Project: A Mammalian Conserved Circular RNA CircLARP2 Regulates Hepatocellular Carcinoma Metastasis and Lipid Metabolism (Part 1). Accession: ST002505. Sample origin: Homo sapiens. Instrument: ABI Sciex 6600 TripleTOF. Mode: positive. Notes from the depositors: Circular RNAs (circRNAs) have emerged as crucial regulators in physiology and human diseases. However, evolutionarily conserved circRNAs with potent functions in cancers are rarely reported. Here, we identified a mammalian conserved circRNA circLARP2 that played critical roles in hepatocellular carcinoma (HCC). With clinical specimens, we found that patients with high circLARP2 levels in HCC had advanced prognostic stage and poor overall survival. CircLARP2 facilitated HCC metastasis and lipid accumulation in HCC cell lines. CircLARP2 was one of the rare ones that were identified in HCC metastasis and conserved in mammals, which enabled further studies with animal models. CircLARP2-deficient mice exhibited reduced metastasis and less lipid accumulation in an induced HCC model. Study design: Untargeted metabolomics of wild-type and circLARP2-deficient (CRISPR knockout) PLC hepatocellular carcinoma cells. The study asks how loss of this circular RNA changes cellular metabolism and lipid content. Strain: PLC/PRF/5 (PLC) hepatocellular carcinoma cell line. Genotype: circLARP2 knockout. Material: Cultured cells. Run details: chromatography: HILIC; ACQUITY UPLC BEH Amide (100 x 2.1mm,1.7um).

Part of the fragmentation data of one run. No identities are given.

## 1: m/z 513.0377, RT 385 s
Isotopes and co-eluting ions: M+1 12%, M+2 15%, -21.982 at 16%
<peaks>
198.9758   6;
214.9494   18;
260.0284   15;
275.9943   100;
513.0410   11
</peaks>

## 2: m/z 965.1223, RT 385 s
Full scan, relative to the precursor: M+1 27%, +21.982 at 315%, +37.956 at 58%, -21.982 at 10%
<peaks>
497.0463   1;
513.0538   1;
566.8826   2;
566.9094   1;
566.9428   1;
734.1004   2;
750.0783   17;
904.0648   3;
904.1493   2;
965.1320   100
</peaks>

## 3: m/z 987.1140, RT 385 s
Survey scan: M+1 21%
<peaks>
513.0378   1;
734.0966   3;
750.0783   2;
987.1140   100
</peaks>

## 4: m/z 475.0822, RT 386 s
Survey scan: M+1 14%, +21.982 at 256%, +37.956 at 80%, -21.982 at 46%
<peaks>
167.9793   7;
198.9716   16;
260.0258   100
</peaks>

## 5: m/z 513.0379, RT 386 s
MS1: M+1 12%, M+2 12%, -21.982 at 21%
<peaks>
167.9757   4;
198.9637   4;
214.9512   13;
260.0303   20;
276.0010   100;
513.0309   11
</peaks>

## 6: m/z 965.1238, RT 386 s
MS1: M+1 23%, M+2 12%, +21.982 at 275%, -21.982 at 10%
<peaks>
566.8987   1;
566.9120   2;
566.9522   1;
627.9720   1;
750.0736   9;
750.1005   11;
904.0764   6;
904.1187   2;
962.1035   2;
965.1221   100
</peaks>

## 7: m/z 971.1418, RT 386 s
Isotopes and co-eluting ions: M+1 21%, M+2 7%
<peaks>
734.0881   3;
971.1340   100
</peaks>

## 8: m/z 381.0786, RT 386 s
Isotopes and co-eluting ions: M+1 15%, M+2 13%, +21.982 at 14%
<peaks>
150.9829   18;
165.9982   35;
168.0066   88;
179.9997   18;
182.0150   100;
210.0147   18;
249.0677   18;
276.0921   35;
291.0843   35;
291.1083   35
</peaks>

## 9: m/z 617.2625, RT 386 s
<peaks>
70.0657   1;
195.0034   1;
389.1617   1;
471.2091   2;
471.2396   1;
504.1576   1;
504.1702   1;
615.3310   1;
615.3763   1;
617.2637   100
</peaks>

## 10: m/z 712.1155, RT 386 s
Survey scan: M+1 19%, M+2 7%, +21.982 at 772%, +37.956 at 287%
<peaks>
238.0419   7;
260.0235   9;
436.0136   7;
475.0634   3;
475.0941   3;
497.0802   100;
528.9425   3;
651.0302   9;
651.0660   11;
651.0875   7
</peaks>

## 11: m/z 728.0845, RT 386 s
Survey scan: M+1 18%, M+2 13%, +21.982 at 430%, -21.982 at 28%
<peaks>
275.9987   10;
513.0277   92;
544.9102   16;
605.9658   21;
605.9935   21;
666.9780   15;
667.0034   56;
667.0252   78;
667.0506   45;
728.0925   100
</peaks>

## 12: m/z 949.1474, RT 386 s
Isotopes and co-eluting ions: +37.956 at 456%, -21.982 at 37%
<peaks>
497.0363   5;
550.9329   8;
611.9510   5;
611.9892   5;
673.0488   5;
731.7979   5;
734.1033   100;
888.0877   5;
888.1254   5
</peaks>

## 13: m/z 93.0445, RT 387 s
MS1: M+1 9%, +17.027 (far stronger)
<peaks>
66.0333   33;
93.0476   100
</peaks>

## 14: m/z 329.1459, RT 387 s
<peaks>
84.0534   85;
96.0550   10;
98.9801   19;
109.0670   10;
123.0735   19;
134.0685   19;
136.0821   83;
151.0936   38;
180.0715   29;
197.1030   100
</peaks>

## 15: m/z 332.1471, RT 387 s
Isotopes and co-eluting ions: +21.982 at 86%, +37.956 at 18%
<peaks>
60.0840   6;
86.0960   13;
104.1043   100;
125.0016   8;
125.0095   4;
166.0617   4;
184.0685   23;
332.1483   6
</peaks>

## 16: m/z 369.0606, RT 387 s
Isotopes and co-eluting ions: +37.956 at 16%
<peaks>
136.0772   9;
152.9683   17;
169.9962   100;
180.9740   26;
237.0502   17;
252.0508   17;
252.0731   17;
264.0454   17;
279.0656   17;
323.0609   17
</peaks>

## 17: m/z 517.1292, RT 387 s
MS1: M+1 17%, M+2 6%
<peaks>
104.1071   39;
221.0261   17;
280.0877   100
</peaks>

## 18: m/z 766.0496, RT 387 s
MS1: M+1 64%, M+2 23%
<peaks>
275.9989   16;
280.0995   4;
291.9579   12;
291.9795   20;
513.0409   53;
529.0109   16;
529.0367   8;
704.9980   4;
728.3662   4;
766.0569   100
</peaks>

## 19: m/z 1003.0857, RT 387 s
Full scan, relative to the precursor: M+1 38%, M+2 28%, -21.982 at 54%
<peaks>
276.0083   2;
513.0282   3;
750.0320   3;
750.0820   10;
766.0180   5;
766.0569   5;
766.0958   2;
788.2090   2;
971.1568   2;
1003.0850   100
</peaks>

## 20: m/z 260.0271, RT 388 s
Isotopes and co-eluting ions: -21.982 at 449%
<peaks>
60.0764   14;
70.0681   14;
86.1012   20;
104.1071   53;
105.1089   14;
106.0243   14;
124.9372   38;
126.9985   20;
167.9740   72;
198.9718   100
</peaks>

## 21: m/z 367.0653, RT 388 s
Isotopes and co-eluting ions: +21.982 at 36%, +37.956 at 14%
<peaks>
70.0657   4;
150.9762   15;
156.0161   4;
165.9947   13;
168.0031   100;
233.0280   4;
250.0624   8;
262.0694   8;
277.0809   6;
323.0710   6
</peaks>

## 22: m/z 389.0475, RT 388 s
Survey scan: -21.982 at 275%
<peaks>
89.0534   7;
111.0423   7;
129.0560   15;
187.9628   7;
187.9763   7;
189.9892   22;
233.9771   30;
234.9885   15;
235.9934   100;
345.0663   15
</peaks>

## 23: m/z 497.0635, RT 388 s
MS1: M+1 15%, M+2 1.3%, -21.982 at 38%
<peaks>
167.9795   11;
198.9757   26;
242.0218   4;
260.0260   100;
435.9964   4;
436.0258   6;
497.0650   21
</peaks>

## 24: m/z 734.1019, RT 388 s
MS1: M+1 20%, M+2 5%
<peaks>
167.9776   1;
198.9639   1;
260.0215   4;
436.0082   2;
436.0199   1;
497.0556   27;
673.0640   4;
731.7948   1;
734.1002   100
</peaks>

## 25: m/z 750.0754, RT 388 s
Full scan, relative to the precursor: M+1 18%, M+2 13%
<peaks>
260.0283   4;
275.9989   10;
436.0082   2;
451.9879   2;
497.0650   23;
513.0377   28;
689.0085   3;
689.0528   4;
734.1116   3;
750.0743   100
</peaks>

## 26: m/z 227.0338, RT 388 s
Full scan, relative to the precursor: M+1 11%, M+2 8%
<peaks>
70.0646   33;
76.0361   67;
83.0579   33;
93.0449   67;
105.9910   33;
105.9996   100;
110.0701   67;
110.0760   67;
124.0028   67;
124.0873   100
</peaks>

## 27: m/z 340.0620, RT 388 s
<peaks>
73.9987   33;
122.0204   33;
130.0412   33;
130.0540   33;
131.0447   33;
162.0195   100;
162.0302   67;
164.0307   67;
164.0470   67;
177.0222   33
</peaks>

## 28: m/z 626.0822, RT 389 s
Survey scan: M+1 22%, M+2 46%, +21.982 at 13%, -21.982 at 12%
<peaks>
275.9896   17;
353.9430   9;
389.0539   76;
391.7749   9;
409.9545   100;
449.0172   9;
470.9716   9;
471.0112   60;
565.0170   9;
626.0759   74
</peaks>

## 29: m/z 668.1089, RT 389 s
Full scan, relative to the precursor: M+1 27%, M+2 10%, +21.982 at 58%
<peaks>
97.0256   13;
136.0641   100;
227.0308   9;
227.0477   26;
227.0583   9;
307.0417   9;
321.0358   9;
321.0484   13;
330.0592   24;
403.0698   9
</peaks>

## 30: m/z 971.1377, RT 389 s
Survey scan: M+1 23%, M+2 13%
<peaks>
497.0336   1;
734.0964   9;
734.1382   4;
910.0615   1;
910.1081   1;
968.0806   2;
968.1112   2;
968.1418   1;
968.1680   2;
971.1479   100
</peaks>

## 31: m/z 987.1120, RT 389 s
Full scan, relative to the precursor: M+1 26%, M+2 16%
<peaks>
734.0621   4;
734.0849   7;
734.1230   4;
734.1573   4;
750.0704   5;
750.0858   4;
750.1319   4;
971.1217   4;
971.1786   4;
987.1136   100
</peaks>

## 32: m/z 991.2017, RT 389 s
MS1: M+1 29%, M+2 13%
<peaks>
517.1135   4;
734.1078   4;
754.1322   8;
754.1746   12;
969.4802   4;
987.1093   12;
988.1294   4;
991.2017   100
</peaks>

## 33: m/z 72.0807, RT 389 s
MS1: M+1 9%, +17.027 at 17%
<peaks>
42.0343   50;
57.0569   50;
72.0785   100
</peaks>

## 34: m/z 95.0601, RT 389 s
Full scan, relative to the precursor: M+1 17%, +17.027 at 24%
<peaks>
54.0336   100;
68.0456   100
</peaks>

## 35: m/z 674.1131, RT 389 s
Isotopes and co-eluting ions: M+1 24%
<peaks>
200.0337   18;
221.0199   18;
327.1682   18;
396.9152   18;
396.9404   37;
437.0741   92;
437.1035   55;
497.0715   37;
538.9930   100;
671.9418   37
</peaks>

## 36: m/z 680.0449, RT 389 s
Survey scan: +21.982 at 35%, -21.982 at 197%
<peaks>
350.9884   66;
351.0042   35;
351.0200   14;
374.0133   14;
430.9557   29;
430.9731   14;
496.9587   7;
526.9736   21;
544.9962   78;
680.0381   100
</peaks>

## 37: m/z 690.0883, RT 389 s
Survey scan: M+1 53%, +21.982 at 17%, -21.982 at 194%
<peaks>
216.0117   17;
260.0216   34;
260.0397   17;
280.0902   17;
361.0290   17;
437.0594   34;
497.0683   34;
555.0245   100;
555.0510   97;
690.0789   69
</peaks>

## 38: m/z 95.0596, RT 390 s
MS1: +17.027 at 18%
<peaks>
41.0399   50;
95.0632   100
</peaks>

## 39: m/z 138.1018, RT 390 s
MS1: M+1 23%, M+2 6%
<peaks>
78.0353   100;
93.0544   100;
94.0398   100
</peaks>

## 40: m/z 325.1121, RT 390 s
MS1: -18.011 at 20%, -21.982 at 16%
<peaks>
46.0631   100;
124.0905   100
</peaks>

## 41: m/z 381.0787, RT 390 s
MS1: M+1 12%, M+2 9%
<peaks>
168.0141   50;
182.0153   100;
241.0348   25;
264.0660   25;
264.0775   25;
276.0738   25;
291.0799   50;
308.0547   25;
365.0935   25
</peaks>

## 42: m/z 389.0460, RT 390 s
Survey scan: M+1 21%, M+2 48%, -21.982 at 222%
<peaks>
129.0544   16;
160.9642   16;
187.9725   16;
189.9854   32;
233.9665   24;
233.9794   56;
235.9891   100;
251.9884   16;
345.0508   16;
345.0717   16
</peaks>

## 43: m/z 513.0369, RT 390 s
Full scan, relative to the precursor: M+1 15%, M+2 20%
<peaks>
127.0873   33;
260.0193   33;
275.9944   100;
276.0154   33;
513.0443   67
</peaks>

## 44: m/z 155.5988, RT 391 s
<peaks>
56.0498   23;
66.0334   4;
68.0491   6;
81.0417   18;
82.0531   31;
83.0592   79;
93.0450   50;
95.0591   10;
110.0702   100
</peaks>

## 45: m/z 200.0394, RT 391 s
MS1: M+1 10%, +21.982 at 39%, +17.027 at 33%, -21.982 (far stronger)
<peaks>
70.0634   50;
72.0773   100;
73.9540   100;
85.0302   50;
93.0409   50;
98.9746   100;
117.9478   50;
137.0791   50
</peaks>

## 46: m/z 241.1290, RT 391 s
<peaks>
98.9732   100;
109.0670   50;
110.0584   50;
110.0717   100;
124.0827   100;
156.0706   50;
160.0829   50;
170.0897   100
</peaks>

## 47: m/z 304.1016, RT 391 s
<peaks>
127.0445   100;
128.0730   100;
164.0255   100
</peaks>

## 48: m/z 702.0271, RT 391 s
<peaks>
350.9964   23;
351.0148   16;
374.0242   16;
702.0203   100
</peaks>

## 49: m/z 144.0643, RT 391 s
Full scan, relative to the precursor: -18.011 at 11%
<peaks>
70.0670   100
</peaks>

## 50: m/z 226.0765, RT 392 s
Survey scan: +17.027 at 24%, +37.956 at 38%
<peaks>
56.0457   25;
83.0541   25;
86.0961   50;
93.0382   25;
110.0717   100;
124.9970   50
</peaks>

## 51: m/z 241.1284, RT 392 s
<peaks>
58.0644   33;
62.9807   33;
74.0217   33;
84.0857   33;
93.0423   33;
98.9704   67;
110.0644   67;
124.0922   100;
156.0760   67;
170.1045   67
</peaks>

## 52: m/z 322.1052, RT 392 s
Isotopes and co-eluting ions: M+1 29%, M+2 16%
<peaks>
130.0510   50;
176.0310   100;
176.0422   50;
217.9639   50
</peaks>

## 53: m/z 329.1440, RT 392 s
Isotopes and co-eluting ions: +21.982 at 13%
<peaks>
84.0560   75;
98.9816   75;
100.0751   25;
119.0584   25;
134.0719   75;
136.0856   50;
151.0990   75;
180.0623   25;
180.0736   50;
197.1052   100
</peaks>

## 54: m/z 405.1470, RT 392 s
<peaks>
165.0584   66;
219.0814   22;
249.9427   29;
249.9561   22;
251.9707   71;
259.1411   22;
285.1007   100;
315.1068   29;
387.1940   29;
405.1409   36
</peaks>

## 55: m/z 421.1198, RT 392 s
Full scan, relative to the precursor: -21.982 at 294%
<peaks>
85.0380   33;
92.0191   33;
104.1072   33;
235.0469   67;
301.0780   33;
331.0714   33;
391.0915   67;
391.1221   100;
403.1098   33
</peaks>

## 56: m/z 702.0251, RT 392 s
<peaks>
276.0156   100;
296.0640   100;
350.9834   100;
351.0203   100;
373.9918   100;
374.0272   100;
475.9653   100
</peaks>

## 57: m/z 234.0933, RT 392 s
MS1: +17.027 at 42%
<peaks>
45.0333   33;
74.0592   33;
83.0541   33;
84.0818   33;
98.0555   33;
111.0484   67;
123.0549   100;
123.0612   33;
155.0629   33;
162.0876   33
</peaks>

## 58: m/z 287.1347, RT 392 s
<peaks>
70.0670   100;
112.0457   50
</peaks>

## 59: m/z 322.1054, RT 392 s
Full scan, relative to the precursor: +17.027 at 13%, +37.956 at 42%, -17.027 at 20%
<peaks>
90.0322   100;
130.0478   100;
176.0273   50
</peaks>

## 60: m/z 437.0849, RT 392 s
<peaks>
102.0486   25;
198.9680   25;
200.0359   100;
200.0498   75
</peaks>

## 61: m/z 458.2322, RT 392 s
<peaks>
104.1087   50;
123.0487   25;
197.1111   25;
221.0138   50;
280.0763   25;
281.0908   25;
343.1508   25;
441.2148   25;
458.2389   100
</peaks>

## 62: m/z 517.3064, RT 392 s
<peaks>
104.1087   33;
221.0033   33;
221.0159   33;
280.0904   100;
280.1022   67;
376.0246   33;
376.0546   67;
517.3090   100
</peaks>

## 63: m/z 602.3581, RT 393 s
<peaks>
56.0457   33;
70.0623   100;
86.1000   33;
104.0513   67;
167.0957   33;
229.0852   33;
523.2838   67;
532.3004   67;
554.2174   67;
571.2980   67
</peaks>

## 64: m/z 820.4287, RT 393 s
<peaks>
602.3438   33;
602.3783   33;
820.4374   100
</peaks>

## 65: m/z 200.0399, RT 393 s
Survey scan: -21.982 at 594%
<peaks>
72.0760   50;
73.9540   50;
81.0417   50;
84.0418   50;
93.0408   50;
98.9647   50;
98.9773   100;
117.0353   50;
117.9431   50;
133.0535   50
</peaks>

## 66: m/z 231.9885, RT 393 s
<peaks>
58.0612   3;
72.0784   3;
84.0392   3;
85.0250   9;
116.0720   3;
133.0875   15;
146.0580   9;
150.0711   3;
160.0775   18;
161.0854   100
</peaks>

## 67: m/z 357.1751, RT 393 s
<peaks>
70.0693   100;
84.0740   25;
116.0644   50;
127.0809   25;
129.0991   25;
131.0431   25;
147.1094   25;
155.0803   75;
183.1374   25;
195.0036   25
</peaks>

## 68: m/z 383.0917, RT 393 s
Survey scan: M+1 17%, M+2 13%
<peaks>
161.9855   8;
184.0189   16;
227.0668   32;
275.1079   16;
293.1140   16;
305.1291   32;
323.1316   100;
323.1543   41;
324.1226   24;
365.1525   16
</peaks>

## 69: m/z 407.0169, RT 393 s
<peaks>
205.9416   20;
251.9348   20;
253.9618   100;
294.1591   20;
362.0817   20;
362.0951   40;
407.0208   80
</peaks>

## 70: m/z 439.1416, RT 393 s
<peaks>
70.0657   4;
277.0833   19;
324.0947   4;
324.1124   12;
357.0615   4;
439.1446   100
</peaks>

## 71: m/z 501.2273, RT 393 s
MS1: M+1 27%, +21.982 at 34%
<peaks>
70.0657   50;
145.0527   50;
156.0741   50;
157.1028   50;
185.0880   50;
242.1136   50;
260.1235   50;
317.1376   100;
317.1552   100;
414.1620   100
</peaks>

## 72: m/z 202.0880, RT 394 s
<peaks>
72.0784   50;
82.0671   100;
128.0634   50
</peaks>

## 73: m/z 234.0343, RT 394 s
<peaks>
45.0332   50;
56.0446   50;
72.0796   50;
83.0515   50;
84.0379   50;
84.0753   50;
102.0584   50;
111.0394   50;
123.0533   100;
155.0785   50
</peaks>

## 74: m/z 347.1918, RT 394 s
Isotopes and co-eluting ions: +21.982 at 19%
<peaks>
84.0830   100;
129.0991   50;
130.0845   50;
147.1077   100;
147.1180   50;
192.0616   50;
192.0694   50;
234.1556   50
</peaks>

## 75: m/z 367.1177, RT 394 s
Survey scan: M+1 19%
<peaks>
138.9759   8;
146.0122   8;
165.9821   10;
168.0013   89;
185.0306   10;
188.0322   8;
205.0633   8;
262.0603   10;
323.0836   13;
367.1154   100
</peaks>

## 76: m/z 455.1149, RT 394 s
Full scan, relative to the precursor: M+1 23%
<peaks>
163.0406   100;
278.0619   100;
401.2129   100
</peaks>

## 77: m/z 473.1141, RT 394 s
<peaks>
104.1014   50;
237.9879   50;
270.0965   50;
296.0589   100;
391.0466   50
</peaks>

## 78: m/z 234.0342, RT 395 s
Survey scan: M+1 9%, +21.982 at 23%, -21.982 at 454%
<peaks>
46.0641   67;
56.0466   33;
60.0458   33;
62.9806   67;
84.0817   33;
86.9862   33;
104.9879   33;
104.9965   33;
111.0408   33;
123.0516   100
</peaks>

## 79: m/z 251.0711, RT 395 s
<peaks>
59.0482   100;
59.0526   50;
60.9925   50;
72.0784   50;
84.0379   50;
102.0115   50;
118.0072   50;
130.0444   100;
148.0226   100;
205.0491   100
</peaks>

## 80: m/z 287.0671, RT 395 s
<peaks>
70.0598   100;
132.0762   50;
223.1221   50;
242.0414   50
</peaks>

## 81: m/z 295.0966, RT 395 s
<peaks>
60.0437   50;
74.0543   50;
81.0708   50;
130.0508   50;
134.0245   50;
174.0637   100;
174.0749   100;
231.1441   50
</peaks>

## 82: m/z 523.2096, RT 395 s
<peaks>
505.1743   18;
523.2057   100
</peaks>

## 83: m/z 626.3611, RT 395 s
<peaks>
86.0973   50;
200.0356   50;
311.1749   50;
389.0565   50;
582.3262   50;
582.3466   50;
582.3669   100
</peaks>

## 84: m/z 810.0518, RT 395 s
<peaks>
704.6694   9;
707.0737   9;
807.4988   9;
810.0604   100
</peaks>

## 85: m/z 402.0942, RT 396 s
<peaks>
70.0645   50;
112.0798   50;
116.0628   50;
133.0972   50;
150.0107   50;
212.0439   100;
212.0623   100;
245.1227   50;
277.9984   100;
384.1165   100
</peaks>

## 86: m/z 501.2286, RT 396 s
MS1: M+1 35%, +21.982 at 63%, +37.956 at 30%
<peaks>
155.0802   33;
224.1035   33;
242.1245   33;
289.0167   100;
307.0293   67;
311.1352   33;
317.1325   33;
317.1600   33;
404.1566   33
</peaks>

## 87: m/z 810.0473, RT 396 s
<peaks>
216.0095   100;
683.3469   100
</peaks>

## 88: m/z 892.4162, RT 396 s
<peaks>
809.7205   100;
810.0244   50;
810.0884   100;
810.3604   50
</peaks>

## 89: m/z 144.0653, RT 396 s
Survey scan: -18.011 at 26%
<peaks>
41.0399   100;
58.0622   100
</peaks>

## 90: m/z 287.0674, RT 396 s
<peaks>
70.0587   100;
224.0426   100;
242.0306   100;
242.0459   100;
269.1320   100
</peaks>

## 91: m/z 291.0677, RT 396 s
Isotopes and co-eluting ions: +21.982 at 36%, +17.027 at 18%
<peaks>
84.0418   100;
102.0513   50;
116.0689   50;
144.9241   50;
162.0732   50;
169.0484   50;
187.0604   50
</peaks>

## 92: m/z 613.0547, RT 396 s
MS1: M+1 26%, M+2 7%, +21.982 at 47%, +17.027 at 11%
<peaks>
113.0355   50;
227.0604   50;
289.0336   100;
307.0196   75;
307.0417   75;
386.9918   50;
465.0013   50;
483.0328   50;
501.0204   75;
501.0392   50
</peaks>

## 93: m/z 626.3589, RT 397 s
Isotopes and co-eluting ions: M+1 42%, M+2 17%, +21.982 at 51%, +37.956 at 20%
<peaks>
297.0922   4;
389.0678   8;
409.9631   4;
428.2875   4;
462.2599   4;
582.3129   8;
582.3333   8;
626.3573   100
</peaks>

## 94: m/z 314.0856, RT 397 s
<peaks>
74.0592   100
</peaks>

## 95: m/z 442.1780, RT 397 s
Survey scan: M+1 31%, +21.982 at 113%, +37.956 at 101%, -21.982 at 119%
<peaks>
70.0669   40;
195.0724   40;
221.0909   20;
226.0559   20;
239.1036   60;
244.0681   20;
244.0922   40;
283.1180   20;
299.1328   40;
345.1266   100
</peaks>

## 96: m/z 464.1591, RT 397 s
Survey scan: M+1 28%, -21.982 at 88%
<peaks>
464.1353   54;
464.1746   100
</peaks>

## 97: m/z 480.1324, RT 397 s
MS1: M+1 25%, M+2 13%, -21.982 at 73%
<peaks>
70.0611   23;
155.1206   12;
233.1333   12;
250.1559   12;
304.1971   12;
365.1339   12;
409.1983   12;
419.2452   12;
463.2456   23;
480.1343   100
</peaks>

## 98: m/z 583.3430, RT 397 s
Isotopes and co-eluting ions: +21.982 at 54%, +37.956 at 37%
<peaks>
129.0975   7;
161.1229   7;
227.1050   7;
314.9868   7;
324.1530   7;
357.2502   52;
357.2662   29;
395.2485   7;
423.2310   15;
583.3445   100
</peaks>

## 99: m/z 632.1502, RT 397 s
<peaks>
223.0111   67;
223.0258   33;
298.0498   100;
298.0717   33;
398.0836   33;
463.0279   33;
473.1151   67;
583.3377   33
</peaks>

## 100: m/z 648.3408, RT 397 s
<peaks>
648.0264   9;
648.2339   9;
648.3412   100;
648.4557   9
</peaks>
